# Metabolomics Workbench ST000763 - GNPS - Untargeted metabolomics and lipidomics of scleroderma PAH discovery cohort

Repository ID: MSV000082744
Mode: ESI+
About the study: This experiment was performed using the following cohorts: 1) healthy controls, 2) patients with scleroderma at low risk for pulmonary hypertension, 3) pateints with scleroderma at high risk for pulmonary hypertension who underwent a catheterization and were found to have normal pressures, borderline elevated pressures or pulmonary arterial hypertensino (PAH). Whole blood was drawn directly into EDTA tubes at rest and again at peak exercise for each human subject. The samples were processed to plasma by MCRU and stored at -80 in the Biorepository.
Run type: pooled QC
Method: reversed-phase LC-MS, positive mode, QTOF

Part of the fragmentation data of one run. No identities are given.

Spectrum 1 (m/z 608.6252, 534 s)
# m/e  relative abundance
608.6326  100
590.6237  26
268.3002  19
340.3564  6
591.5978  3
286.3091  3
591.6265  1
591.3438  1
254.2775  1
240.2609  1

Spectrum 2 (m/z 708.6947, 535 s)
# m/e  relative abundance
708.6935  100
435.3455  28
411.3447  28
549.4873  22
575.5027  16
409.3311  13
59.0625  10
521.4555  8
603.5349  8
407.3168  6
437.3622  6
609.6409  5
463.3786  4
491.4081  4
385.3465  2
706.3605  2
632.6186  2
467.4138  2
632.6411  2
493.4150  2
263.2385  2
607.3961  1
691.5891  1
635.6395  1
663.4514  1
465.3914  1
608.6317  1
673.6116  1
88.1131  1
337.2748  1
439.3870  1
547.4802  1
591.6242  1

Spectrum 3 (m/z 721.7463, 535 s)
# m/e  relative abundance
721.7511  100
634.6473  26
88.1134  26
370.3566  14
369.3521  13
580.5333  4
616.6342  3
658.6494  2
686.5994  2
266.2844  1
268.3010  1
335.2205  1
317.2096  1
703.6783  1
338.2761  1
318.2191  1
184.0708  1
299.2034  1
719.4476  1

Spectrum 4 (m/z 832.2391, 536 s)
# m/e  relative abundance
832.2374  100
355.0703  44
281.0517  18
429.0887  11
503.1073  10
221.0847  10
415.0372  7
341.0188  7
577.1266  5
815.2105  3
266.9995  3
207.0326  2
295.1033  2
147.0657  2
400.9845  2
489.0539  2
326.9668  1

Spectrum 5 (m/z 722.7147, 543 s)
# m/e  relative abundance
722.7114  100
623.6521  15
59.0629  8
425.3635  7
575.5051  6
449.3630  5
646.6421  3
369.3513  2
605.6444  2
607.5707  2
423.3507  2
463.3816  2
547.4756  1
477.3926  1
704.6898  1
622.6548  1
521.4604  1
505.4305  1
437.3629  1
622.6305  1
561.4883  1
465.3981  1
479.4067  1
263.2325  1
264.2725  1
589.5190  1
268.3006  1
88.1137  1
522.5262  1
269.3043  1
451.3805  1
370.3507  1
439.3812  1
687.6671  1
705.6011  1
687.6151  1

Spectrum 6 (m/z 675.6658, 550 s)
# m/e  relative abundance
640.6252  100
360.3503  35
642.6651  15
675.6626  9
658.6373  7
642.2842  5

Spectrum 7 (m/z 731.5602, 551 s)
# m/e  relative abundance
731.5516  100
74.0972  63
184.0721  43
640.6306  14
713.6802  10
369.3542  7
640.6053  6
370.3477  6
629.5273  5
368.3337  4
339.2882  4
713.7065  4
671.5568  3

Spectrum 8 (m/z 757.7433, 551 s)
# m/e  relative abundance
757.7399  100
100.1128  69
697.5857  8
83.0867  5
337.2410  3

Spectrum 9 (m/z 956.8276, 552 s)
# m/e  relative abundance
956.8140  100
429.3722  14
603.5334  6
88.1127  4
921.7672  4
445.3689  2
657.5045  2
577.5107  2
939.7650  2
645.4784  1
647.4963  1
903.7361  1
577.5294  1
665.4990  1
639.4991  1
339.2856  1
655.5014  1
605.5613  1
611.4749  1
683.5206  1
939.7000  1
637.4856  1
647.4761  1
647.5250  1

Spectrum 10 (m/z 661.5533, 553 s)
# m/e  relative abundance
369.3509  100
643.6375  65
661.5528  44
293.2104  18
292.2982  12
293.3040  9
361.3602  6
275.2034  4
147.1171  3
264.2672  3
280.3046  3
219.1736  3
243.2046  3

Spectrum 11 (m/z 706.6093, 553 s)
# m/e  relative abundance
369.3498  100
367.3347  75
706.6069  50
671.5815  32
629.5333  10
688.6946  7
688.6068  5
257.2278  5
303.2283  4
184.0710  4
259.2396  3
175.1458  3

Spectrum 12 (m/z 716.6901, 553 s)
# m/e  relative abundance
716.6896  100
59.0634  22
165.0893  1

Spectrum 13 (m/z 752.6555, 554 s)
# m/e  relative abundance
752.6654  100
88.1138  12
74.0976  4
369.3529  3
88.0772  3
361.2765  1
750.2467  1
392.2834  1
89.1138  1
711.4032  1

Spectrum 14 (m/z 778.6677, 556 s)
# m/e  relative abundance
778.6657  100
743.6203  35
473.3300  11
661.6664  10
221.0475  6
725.6094  4
761.6324  4
100.1132  3
679.6741  3
461.2935  3
713.5699  1
660.6610  1
731.5856  1
264.2685  1
193.0155  1
237.0445  1

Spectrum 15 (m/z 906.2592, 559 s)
# m/e  relative abundance
906.2574  100
429.0890  20
355.0699  14
341.0180  5
281.0511  4
221.0843  4
503.1072  2
295.1039  1
889.2346  1
415.0358  1
207.0320  1
651.1456  1
266.9986  1
147.0662  1
400.9823  1
369.1227  1
489.0550  1
577.1282  1

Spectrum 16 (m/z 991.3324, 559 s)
# m/e  relative abundance
991.3344  100
100.1128  7
101.1149  1
909.7308  1
909.5196  1
931.6081  1
824.5050  1
910.5231  1
808.7594  1
988.1555  1
974.5509  1
931.4462  1
680.6285  1
931.4254  1
947.5247  1
931.5137  1
931.6688  1
931.0916  1
896.7327  1

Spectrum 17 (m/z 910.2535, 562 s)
# m/e  relative abundance
910.2515  100
431.0869  8
598.4885  8
599.4981  5
600.5040  4
357.0719  3
893.7280  3
432.0829  3
597.4957  3
355.0695  3
601.5082  3
433.0763  2
358.0690  2
892.7231  2
575.5046  2
429.0914  1
283.0522  1
221.0821  1
342.0140  1
863.5901  1
343.0116  1
281.0508  1
602.5279  1
356.0788  1
356.0619  1
892.6870  1
767.6052  1
623.4772  1
593.2626  1
282.0542  1
806.5953  1
430.0860  1
337.2749  1
207.0331  1
295.1008  1
284.0460  1

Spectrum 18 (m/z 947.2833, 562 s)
# m/e  relative abundance
947.2831  100
59.0632  5
100.1147  1
862.5887  1
887.5344  1
635.5010  1

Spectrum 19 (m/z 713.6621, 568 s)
# m/e  relative abundance
440.3808  100
552.5030  54
439.3748  52
496.4432  31
468.4109  24
524.4755  19
551.5004  16
412.3517  14
495.4460  13
411.3474  11
467.4064  9
580.5414  5
523.4695  3
711.3540  3

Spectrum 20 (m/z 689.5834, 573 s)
# m/e  relative abundance
689.5781  100
369.3541  55
321.2439  20
671.6580  4
205.1606  4
320.3351  3
243.2082  3
161.1326  2
320.2216  2
205.1981  2
591.4911  2
504.2946  2
233.2220  2
201.1607  2

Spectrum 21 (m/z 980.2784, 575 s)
# m/e  relative abundance
980.2738  100
429.0886  20
503.1067  18
355.0701  14
281.0513  13
341.0182  6
221.0845  6
963.7260  4
415.0367  4
963.2471  3
295.1033  3
369.1212  2
207.0323  2
147.0656  1
977.1404  1
266.9985  1
725.1585  1
400.9844  1
489.0558  1

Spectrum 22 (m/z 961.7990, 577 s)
# m/e  relative abundance
650.5209  100
649.5173  49
944.7520  24
926.8028  15
616.5018  15
821.6590  11
944.8284  9
926.7655  8
648.5108  8
626.5309  8
652.5438  8
431.3137  7
517.3503  7
662.4798  7
944.7110  7
615.4986  7
944.8001  6
651.5264  6
88.1141  6
614.4916  6
661.4732  6
674.5017  5
626.5020  5
597.4795  4
901.6306  4
647.5081  4
369.3571  3
88.0738  3

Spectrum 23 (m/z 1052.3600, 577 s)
# m/e  relative abundance
1052.3505  100
88.1139  14
518.4243  2
88.0763  2
429.3714  2
822.6736  2

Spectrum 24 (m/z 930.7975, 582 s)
# m/e  relative abundance
848.6814  100
486.3659  23
485.3575  20
845.6594  19
872.6851  12
898.7336  12
635.5017  10
88.1149  8
468.3554  7
913.7394  7
597.4908  6
895.6331  6
833.5197  5
913.8639  5
745.6339  4
895.7368  4
631.5262  4
59.0635  3

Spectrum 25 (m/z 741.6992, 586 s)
# m/e  relative abundance
468.4128  100
524.4759  78
467.4095  56
552.5065  47
496.4442  38
440.3802  29
523.4724  29
439.3778  19
495.4404  18
551.5006  15
580.5381  7

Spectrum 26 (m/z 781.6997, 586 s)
# m/e  relative abundance
781.6901  100
746.6288  11
580.5272  4
771.6487  4
59.0634  4
722.4957  3
507.4291  2
508.4385  2
598.4883  2
463.3021  2
506.4193  2
184.0746  2
223.0457  2
476.3173  2
579.5217  2
763.6423  1
480.4219  1
722.4662  1
553.4760  1
746.7258  1
474.3261  1
722.5415  1
481.4123  1
743.4550  1
521.4401  1
499.4464  1
764.6368  1
222.0516  1
579.5527  1
576.5090  1
527.4839  1
224.0491  1
491.3142  1
247.2283  1

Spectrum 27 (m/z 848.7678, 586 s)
# m/e  relative abundance
848.7584  100
100.1138  23
831.7966  2
83.0871  1
537.4886  1
570.4542  1
846.0439  1

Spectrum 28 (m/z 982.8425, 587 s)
# m/e  relative abundance
982.8282  100
900.7079  31
897.6934  9
924.7195  7
965.7328  7
88.1134  5
429.3757  2
446.3659  1
798.6511  1
506.1068  1
924.6737  1
88.0765  1
899.7240  1
445.3661  1

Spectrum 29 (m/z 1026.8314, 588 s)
# m/e  relative abundance
1026.8345  100
429.3724  39
445.3673  12
446.3707  5
430.3808  5
88.1124  3
660.4643  3
1023.5397  2
661.4809  1
403.3585  1
662.4747  1
798.6790  1
427.3560  1

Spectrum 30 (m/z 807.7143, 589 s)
# m/e  relative abundance
807.7128  100
797.6628  8
184.0722  4
59.0637  4
789.7836  3
748.5354  2
549.4813  2
577.5192  2
509.4523  2
772.6593  2
577.4896  1
531.4488  1
534.4388  1
185.0751  1
576.4766  1
748.4940  1
578.5155  1
623.4846  1
601.5203  1
573.4984  1
606.5427  1
550.4897  1
805.1313  1
790.6915  1
605.5373  1
605.5662  1
551.4886  1
547.4589  1
532.4451  1
527.4642  1
772.6209  1
337.2741  1

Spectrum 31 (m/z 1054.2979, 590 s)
# m/e  relative abundance
1054.2927  100
355.0706  17
429.0885  10
503.1073  9
281.0514  8
221.0839  5
1037.2644  4
341.0187  3
577.1266  3
415.0387  2
295.1031  2
369.1240  1
207.0332  1
147.0654  1
266.9993  1
799.1725  1
489.0580  1
400.9862  1

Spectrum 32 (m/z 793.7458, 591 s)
# m/e  relative abundance
520.4436  100
576.5061  100
496.4437  96
519.4410  56
495.4412  54
548.4749  37
575.5028  36
494.4278  28
578.5210  22
493.4250  18
522.4592  17
547.4708  15
577.5179  13
604.5376  12
550.4898  11
521.4550  9
776.6843  7
492.4118  6
524.4761  5
263.2373  5
549.4858  4
491.4082  4
603.5359  3

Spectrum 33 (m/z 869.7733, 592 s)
# m/e  relative abundance
548.4734  100
852.7130  87
576.5049  55
547.4702  52
572.4733  47
596.4736  40
574.4896  38
575.5012  30
624.5043  28
571.4700  25
598.4893  21
602.5197  21
573.4872  19
595.4690  18
550.4887  18
600.5038  12
570.4573  12
549.4854  11
834.6987  10
597.4862  10
601.5159  10
623.5019  10
337.2718  8
287.2359  7
569.4525  6
285.2415  5
866.9605  5
313.2705  5
338.2762  5
599.5004  5
259.2042  5
269.2255  4
203.1796  4
288.2379  4
241.1934  3
261.2196  3

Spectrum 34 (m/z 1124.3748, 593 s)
# m/e  relative abundance
1124.3605  100
88.1128  19
951.7544  7
824.6530  3
1106.6462  1
88.0884  1

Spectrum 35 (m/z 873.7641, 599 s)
# m/e  relative abundance
873.7582  100
856.7346  24
576.4989  21
575.4930  21
600.4991  14
577.5087  14
574.4878  13
599.4937  13
578.5125  10
601.5081  10
602.5118  9
573.4807  6
598.4886  6
838.7221  4
572.4736  2
603.5217  1
604.5305  1
262.2244  1
597.4855  1
263.2310  1
870.9714  1
855.7309  1
261.2198  1

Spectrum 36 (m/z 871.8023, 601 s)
# m/e  relative abundance
576.5049  100
854.7296  96
598.4905  84
574.4899  75
575.5021  71
597.4871  50
573.4870  49
600.5054  33
572.4756  20
599.5039  18
836.7199  17
261.2219  13
578.5213  12
571.4717  11
602.5225  9
313.2751  8
243.2113  8
337.2744  8
262.2251  7
577.5178  6
868.9685  6
338.2780  5
314.2779  5
550.4916  5
263.2383  4
601.5174  4
244.2144  4
163.1478  3

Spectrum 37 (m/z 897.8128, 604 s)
# m/e  relative abundance
880.7436  100
602.5204  83
600.5046  75
598.4900  67
601.5176  50
599.5021  45
576.5062  38
597.4864  37
575.5029  23
624.5064  23
626.5214  16
862.7343  15
604.5361  14
574.4912  10
623.5027  10
550.4899  9
339.2889  8
261.2218  7
603.5339  7
337.2738  7
625.5182  6
573.4869  6
652.5349  6
549.4869  6
340.2928  5
243.2110  4
894.9005  4
338.2767  3
262.2250  3
287.2369  3
313.2656  3

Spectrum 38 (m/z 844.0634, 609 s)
# m/e  relative abundance
544.5396  100
827.6991  67
571.4727  37
549.4857  18

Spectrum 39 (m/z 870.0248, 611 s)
# m/e  relative abundance
853.7111  100
599.5159  84
575.4959  74
265.2748  50
852.7031  20
575.5202  16

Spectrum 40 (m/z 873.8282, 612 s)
# m/e  relative abundance
856.7427  100
576.5029  92
600.5040  88
575.4997  71
599.5000  62
574.4887  51
578.5194  46
577.5169  39
573.4858  36
602.5187  35
601.5187  24
838.7347  17
263.2365  8
261.2211  7
870.9838  6
313.2733  6
264.2402  4
337.2739  4
604.5369  3
262.2242  3
314.2768  3
